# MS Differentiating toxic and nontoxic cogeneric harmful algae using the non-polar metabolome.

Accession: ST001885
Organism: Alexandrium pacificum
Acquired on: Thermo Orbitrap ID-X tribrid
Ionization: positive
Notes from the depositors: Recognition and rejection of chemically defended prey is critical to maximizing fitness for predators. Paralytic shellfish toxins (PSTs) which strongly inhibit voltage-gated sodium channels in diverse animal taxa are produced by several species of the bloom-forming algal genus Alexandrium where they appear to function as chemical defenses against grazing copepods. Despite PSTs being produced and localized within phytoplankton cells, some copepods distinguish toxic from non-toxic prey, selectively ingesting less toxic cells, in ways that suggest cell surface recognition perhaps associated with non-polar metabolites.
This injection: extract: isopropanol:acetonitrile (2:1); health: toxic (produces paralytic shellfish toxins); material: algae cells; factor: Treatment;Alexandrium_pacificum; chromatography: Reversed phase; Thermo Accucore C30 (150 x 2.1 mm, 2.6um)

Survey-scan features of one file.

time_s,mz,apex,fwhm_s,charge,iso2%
172,636.471,5.6e5,4,-,-
173,866.672,1.2e6,4,1,-
173,850.560,1.2e6,5,1,46
173,688.536,9.9e5,3,1,-
173,769.489,8.9e5,4,1,-
173,340.357,8.7e5,3,-,-
173,807.445,6.3e5,4,1,-
173,570.415,5.8e5,4,1,-
173,1046.678,5.5e5,3,1,-
173,744.541,3.9e6,4,1,16
173,712.515,2.1e6,5,1,10
173,720.520,1.8e6,5,1,-
173,1750.036,1.3e6,4,1,57
173,173.449,9.1e5,4,-,-
173,984.656,8.3e5,3,1,-
173,930.540,6.9e5,4,1,-
174,756.541,2.6e6,4,1,-
174,988.599,2.4e6,3,1,15
174,840.641,1.4e6,4,1,-
174,582.473,6.3e5,5,-,-
174,975.667,4.1e6,3,1,24
174,696.520,1.6e6,4,1,-
174,530.442,1.5e6,4,1,-
174,772.615,1.4e6,4,1,-
174,826.620,7.3e5,3,1,-
174,776.233,6.4e5,3,1,-
174,717.470,5.5e5,4,-,-
174,638.499,5.4e5,5,-,-
174,761.497,5.2e5,4,-,-
175,437.483,3.7e6,4,1,-
175,784.573,9.4e5,7,1,-
175,718.504,8.2e5,3,1,-
175,1000.599,8.0e5,4,1,-
175,642.473,7.5e5,4,-,-
175,592.479,6.3e5,4,1,-
175,612.484,7.7e5,4,1,-
175,880.651,7.3e5,4,1,-
175,681.368,7.1e5,4,1,-
175,701.476,5.6e5,6,1,-
175,640.515,5.1e5,3,1,-
176,728.589,1.6e6,3,1,-
176,958.698,1.3e6,6,1,25
176,436.342,1.1e6,7,-,-
176,780.493,9.1e5,4,1,44
176,869.573,6.5e5,5,1,-
176,699.460,6.4e5,6,1,-
176,768.473,5.8e5,3,1,-
176,772.573,5.2e5,3,1,-
177,957.555,2.1e6,3,1,22
177,875.636,1.7e6,3,1,16
177,722.536,7.3e5,8,1,-
177,759.661,9.9e5,6,1,-
177,437.435,6.0e5,5,1,-
177,454.462,5.8e5,4,1,-
177,725.475,5.7e5,7,1,-
177,624.520,5.2e5,5,-,-
178,796.615,3.5e6,3,1,12
178,442.473,7.9e5,3,-,-
178,413.421,6.9e5,4,1,-
178,759.743,5.1e5,3,-,-
178,871.620,2.0e6,3,1,23
178,391.366,1.2e6,4,1,-
178,684.562,9.9e5,3,1,-
178,767.486,8.9e5,8,1,-
178,414.442,7.9e5,5,1,-
179,793.487,3.5e6,3,1,13
179,791.565,5.8e5,7,-,-
179,594.582,5.5e5,3,1,-
179,572.431,6.3e5,3,1,-
179,524.504,5.6e5,4,1,-
180,762.531,3.4e6,5,1,14
180,770.557,3.3e6,4,1,12
180,1607.028,2.0e6,3,1,51
180,633.452,1.2e6,3,1,-
180,1611.983,1.1e6,3,1,52
180,706.719,1.0e6,5,1,-
180,816.562,8.3e5,4,1,-
180,838.527,8.0e5,3,1,23
181,801.553,3.2e6,3,1,15
181,746.536,2.5e6,4,1,15
181,771.589,1.4e6,3,1,-
181,1007.570,1.1e6,6,1,27
181,640.536,8.4e5,4,1,-
181,829.584,6.6e5,3,1,-
181,690.531,6.3e5,7,1,-
181,882.609,5.3e5,3,1,-
182,790.562,1.1e6,7,-,-
182,774.567,9.0e5,4,1,-
182,770.614,8.2e5,4,1,-
182,884.603,6.5e5,4,-,-
182,662.499,1.2e6,4,1,-
182,824.531,1.1e6,3,1,-
182,736.573,1.0e6,4,1,-
182,828.599,6.5e5,4,1,38
182,899.584,5.5e5,5,1,-
183,682.525,1.5e6,7,1,-
183,744.520,1.1e6,5,1,-
183,772.551,7.8e5,4,1,-
183,324.326,7.5e5,5,-,-
183,621.472,1.0e6,6,1,-
183,752.604,8.5e5,7,1,22
183,639.483,7.7e5,6,1,-
183,596.510,5.8e5,3,1,-
183,646.504,5.1e5,4,-,-
184,978.615,3.7e6,4,1,23
184,802.583,2.6e6,5,1,17
184,909.679,1.7e6,4,1,21
184,367.336,1.1e6,3,1,-
184,710.557,9.3e5,5,-,-
184,756.493,7.2e5,4,1,-
184,904.723,6.7e5,5,1,-
184,983.570,6.5e5,4,1,-
184,589.446,5.3e5,6,-,-
184,661.465,3.8e6,4,1,14
185,793.486,1.5e6,4,1,17
185,758.557,9.9e5,4,1,-
185,651.459,8.7e5,4,1,-
185,751.491,8.1e5,9,1,-
185,419.316,7.0e5,12,-,-
185,675.676,1.5e6,4,1,-
185,646.504,1.1e6,8,-,-
185,1066.652,9.1e5,4,1,-
185,868.570,8.8e5,3,1,-
185,742.583,7.1e5,4,1,-
185,687.481,6.4e5,3,1,-
185,683.529,6.2e5,8,-,-
185,667.455,5.1e5,8,-,-
186,708.562,4.0e6,4,1,8
186,338.342,2.2e6,5,1,-
186,724.534,2.2e6,3,1,-
186,784.509,1.1e6,8,1,-
186,882.667,8.3e5,6,1,-
186,858.624,8.2e5,4,1,-
186,638.478,7.3e5,3,-,-
186,713.518,8.7e5,3,1,-
186,692.488,5.7e5,4,1,-
187,693.449,6.7e5,3,1,-
187,173.449,6.2e5,4,-,-
188,688.494,3.9e6,3,1,11
188,1611.059,3.1e6,3,1,61
188,670.468,2.8e6,3,1,-
188,1616.015,2.5e6,3,1,59
188,635.467,1.4e6,4,1,-
188,884.625,9.8e5,3,1,-
188,840.543,9.5e5,3,1,-
188,1439.022,9.0e5,4,1,48
188,716.525,8.6e5,4,1,-
188,333.242,7.6e5,4,-,-
188,622.423,7.3e5,3,-,-
188,760.573,6.7e5,4,1,-
188,835.476,5.8e5,3,1,-
188,694.504,5.3e5,7,-,-
188,740.546,1.4e6,4,1,15
188,698.499,1.1e6,3,1,-
188,754.562,5.5e5,4,1,-
189,826.546,1.8e6,3,1,-
189,620.488,8.6e5,3,-,-
189,841.578,7.8e5,7,-,-
189,642.473,7.1e5,6,1,-
189,615.402,6.8e5,2,1,-
189,622.525,6.5e5,3,-,-
189,958.571,6.1e5,4,1,-
189,876.656,1.6e6,5,1,17
189,760.513,9.1e5,3,1,-
189,1579.021,5.5e5,3,1,79
189,1004.631,5.2e5,4,1,-
190,686.557,3.2e6,3,1,11
190,331.227,1.6e6,3,1,-
190,478.389,9.5e5,5,1,-
190,730.583,8.6e5,4,1,-
190,832.594,8.2e5,5,-,-
190,930.645,5.8e5,6,1,-
190,722.557,4.0e6,3,1,9
190,605.420,2.7e6,4,1,9
190,587.410,1.7e6,3,1,-
190,598.447,1.6e6,4,1,10
190,843.502,1.3e6,4,1,-
190,787.464,1.2e6,4,1,-
190,649.458,1.1e6,3,1,-
190,616.515,1.1e6,4,1,-
190,1231.815,9.0e5,4,1,48
190,383.400,7.3e5,3,-,-
190,1386.921,6.8e5,3,1,47
190,643.376,5.6e5,4,-,-
190,433.331,5.6e5,8,1,-
190,566.499,5.4e5,4,-,-
191,906.538,1.6e6,3,1,20
191,582.546,6.3e5,8,1,-
191,888.635,4.2e6,3,1,21
191,664.536,3.0e6,3,1,10
191,870.588,1.3e6,5,1,-
191,833.646,9.8e5,3,1,-
191,758.593,9.0e5,3,1,-
191,797.555,6.2e5,3,1,103
191,976.664,5.1e5,4,1,-
192,818.578,1.6e6,3,1,8
192,812.604,9.9e5,6,1,-
192,954.615,6.3e5,4,-,-
192,906.572,6.2e5,4,1,-
192,611.467,5.2e5,6,-,-
193,814.583,1.0e6,4,1,-
193,670.504,5.1e5,6,1,-
193,738.515,7.1e5,4,-,-
194,1021.592,1.1e6,6,1,23
194,728.567,2.2e6,4,1,-
195,1744.200,1.8e6,3,1,83
195,856.558,8.3e5,3,1,-
195,784.557,6.8e5,4,1,-
195,578.499,5.7e5,3,1,-
195,838.619,5.1e5,5,1,-
195,788.604,1.6e6,4,1,-
195,904.599,8.1e5,4,1,-
196,1644.169,8.2e5,3,1,-
196,297.279,8.1e5,2,-,-
196,548.431,6.1e5,4,1,-
196,729.599,5.1e5,4,1,-
197,674.520,3.5e6,3,1,11
197,465.514,1.6e6,6,-,-
197,858.540,1.3e6,4,1,-
197,810.528,1.1e6,4,1,-
197,868.672,1.0e6,3,1,-
197,1525.038,5.6e5,3,1,86
197,1544.137,9.0e5,3,1,71
198,612.462,3.1e6,4,1,-
198,620.510,1.9e6,4,-,-
198,746.557,1.7e6,4,1,-
198,653.441,9.8e5,4,-,-
198,833.552,8.9e5,4,-,-
198,726.531,7.5e5,4,-,-
199,845.517,2.6e6,5,1,21
199,1425.006,2.6e6,4,1,49
199,589.425,2.0e6,4,1,-
199,333.242,1.3e6,4,1,-
199,1400.982,8.3e5,3,-,-
199,850.579,6.5e5,6,1,-
199,884.672,5.1e5,3,1,-
199,698.499,4.1e6,4,1,12
199,607.436,3.3e6,4,1,13
199,754.562,2.3e6,4,1,22
199,522.473,6.7e5,3,-,-
200,716.567,3.9e6,3,1,-
200,636.462,1.7e6,3,1,-
200,1235.846,1.6e6,3,1,37
200,574.447,1.4e6,4,1,-
200,600.462,1.4e6,3,1,-
200,808.524,9.4e5,4,-,-
200,645.392,9.2e5,4,-,-
200,173.448,7.4e5,7,-,-
200,621.513,6.8e5,4,-,-
200,570.452,6.6e5,3,-,-
200,651.473,6.1e5,4,-,-
200,466.518,5.8e5,6,-,-
200,331.227,5.7e5,4,-,-
200,636.520,5.2e5,3,1,-
200,366.373,5.1e5,6,-,-
200,571.455,5.1e5,2,-,-
200,736.513,2.2e6,4,1,10
200,804.598,1.4e6,3,1,-
200,640.515,8.0e5,5,-,-
200,762.531,5.7e5,5,1,-
201,548.467,1.5e6,5,1,-
201,740.531,1.4e6,4,1,-
201,436.342,9.4e5,5,1,-
201,478.389,7.6e5,6,1,-
201,492.405,3.4e6,4,1,5
201,816.562,3.0e6,4,1,15
201,534.452,2.5e6,4,1,8
201,668.546,5.6e5,3,-,-
202,824.646,1.8e6,4,1,12
202,821.517,8.3e5,4,1,-
202,712.572,6.9e5,7,1,13
202,929.663,5.9e5,3,1,18
202,590.445,1.7e6,4,1,-
202,469.329,1.5e6,8,1,-
202,754.619,6.7e5,4,1,-
202,821.552,6.4e5,4,1,-
203,806.541,3.4e6,4,1,12
203,443.476,7.0e5,2,-,-
203,684.541,5.7e5,7,-,-
204,874.619,3.6e6,4,1,19
204,865.579,2.3e6,4,-,-
204,470.504,1.7e6,5,1,-
204,534.473,5.7e5,3,1,-
205,442.473,2.8e6,5,1,6
205,815.805,2.4e6,3,1,25
205,441.453,1.8e6,5,1,-
205,880.928,1.5e6,3,1,16
205,865.737,1.2e6,4,1,22
205,1212.213,8.1e5,3,1,33
205,419.352,5.5e5,3,1,-
205,419.397,3.5e6,4,1,-
205,859.539,1.3e6,4,1,-
205,787.693,1.1e6,6,1,16
206,616.461,2.0e6,4,1,7
206,748.572,8.6e5,6,1,15
206,843.646,6.4e5,4,1,-
206,605.476,1.0e6,7,1,-
206,628.551,1.0e6,4,1,-
206,550.447,7.4e5,4,1,-
207,576.483,1.2e6,4,1,-
207,871.533,7.5e5,3,1,-
207,600.520,5.8e5,6,1,-
208,866.578,3.9e6,4,1,14
208,774.588,3.8e6,4,1,15
208,631.433,3.1e6,3,1,11
208,780.620,2.8e6,3,1,10
208,853.579,2.6e6,4,-,-
208,603.460,1.1e6,5,1,-
208,547.472,7.9e5,5,1,-
208,761.576,6.7e5,3,-,-
208,668.583,6.7e5,6,1,-
208,650.535,6.0e5,7,1,-
208,842.578,5.9e5,3,1,27
208,682.598,5.8e5,4,1,-
209,824.604,2.1e6,3,1,16
209,837.584,1.3e6,6,-,-
209,698.557,7.7e5,4,1,-
209,760.573,7.0e5,4,-,-
209,591.441,6.8e5,4,-,-
209,654.509,3.8e6,4,1,13
209,609.451,1.6e6,4,1,12
209,899.672,1.6e6,4,1,22
209,563.467,7.2e5,4,1,-
209,677.489,5.9e5,4,-,-
210,638.478,3.7e6,4,1,11
210,655.433,2.4e6,4,1,14
210,633.451,2.1e6,3,1,10
210,744.520,9.6e5,4,1,-
210,615.441,9.6e5,3,1,-
210,1416.968,9.3e5,3,1,38
210,912.656,9.2e5,4,1,22
210,759.589,5.5e5,4,1,-
210,572.467,4.0e6,3,1,9
210,598.504,2.4e6,4,1,42
210,690.530,1.8e6,6,1,13
210,581.478,1.7e6,4,1,-
210,1585.067,1.4e6,3,1,58
210,1551.014,1.3e6,3,1,61
210,812.556,1.0e6,5,1,-
210,838.587,8.5e5,4,1,-
210,662.478,6.4e5,3,1,-
210,854.602,5.8e5,5,-,-
210,606.509,5.5e5,5,1,31
211,789.479,2.1e6,6,1,14
211,798.588,1.4e6,14,-,-
211,646.505,1.0e6,4,1,-
211,1568.041,7.6e5,4,1,67
211,813.607,6.6e5,10,-,-
211,766.547,2.6e6,3,1,13
211,674.536,8.6e5,6,1,-
211,716.546,5.6e5,7,1,-
212,835.568,3.3e6,6,1,14
212,792.562,1.5e6,4,1,-
212,718.562,6.6e5,7,-,-
212,858.646,6.5e5,7,1,-
212,461.363,6.5e5,6,1,-
212,622.504,4.1e6,4,1,7
212,852.595,1.3e6,7,1,-
212,930.615,1.1e6,4,1,19
212,812.604,1.1e6,7,-,-
212,667.562,6.2e5,3,-,-
213,644.487,6.2e5,2,-,-
213,686.557,5.5e5,4,-,-
214,842.578,5.3e5,5,-,-
215,810.541,3.6e6,5,1,31
215,736.594,2.4e6,4,1,-
215,762.528,2.4e6,4,1,-
215,808.049,8.0e5,4,-,-
215,821.270,7.1e5,3,-,-
215,1099.639,7.1e5,3,1,-
216,614.478,1.5e6,3,1,-
216,588.462,5.4e5,8,-,-
216,608.489,5.2e5,4,-,-
216,173.449,1.5e6,4,-,-
216,956.631,1.0e6,4,-,-
216,750.528,9.2e5,4,-,-
216,602.478,5.9e5,5,-,-
216,700.551,5.4e5,7,-,-
216,672.520,5.3e5,5,-,-
217,900.560,3.9e6,4,1,-
217,609.451,1.4e6,4,-,-
217,1239.878,1.0e6,2,1,-
217,631.433,4.1e6,4,1,-
217,654.509,2.1e6,4,1,-
217,889.576,1.3e6,6,1,-
217,173.448,9.6e5,6,-,-
217,335.258,8.9e5,3,-,-
217,662.476,5.3e5,6,-,-
218,747.502,2.5e6,3,1,16
218,576.466,3.0e6,4,1,-
218,553.390,1.5e6,4,1,-
218,604.461,1.4e6,4,1,-
218,758.614,1.1e6,4,1,-
218,748.549,9.9e5,4,1,38
219,618.513,2.8e6,3,1,-
219,632.528,1.5e6,3,1,-
219,1495.085,1.2e6,3,1,59
219,849.583,8.7e5,8,1,26
220,698.499,1.7e6,4,1,-
220,726.531,9.8e5,4,1,-
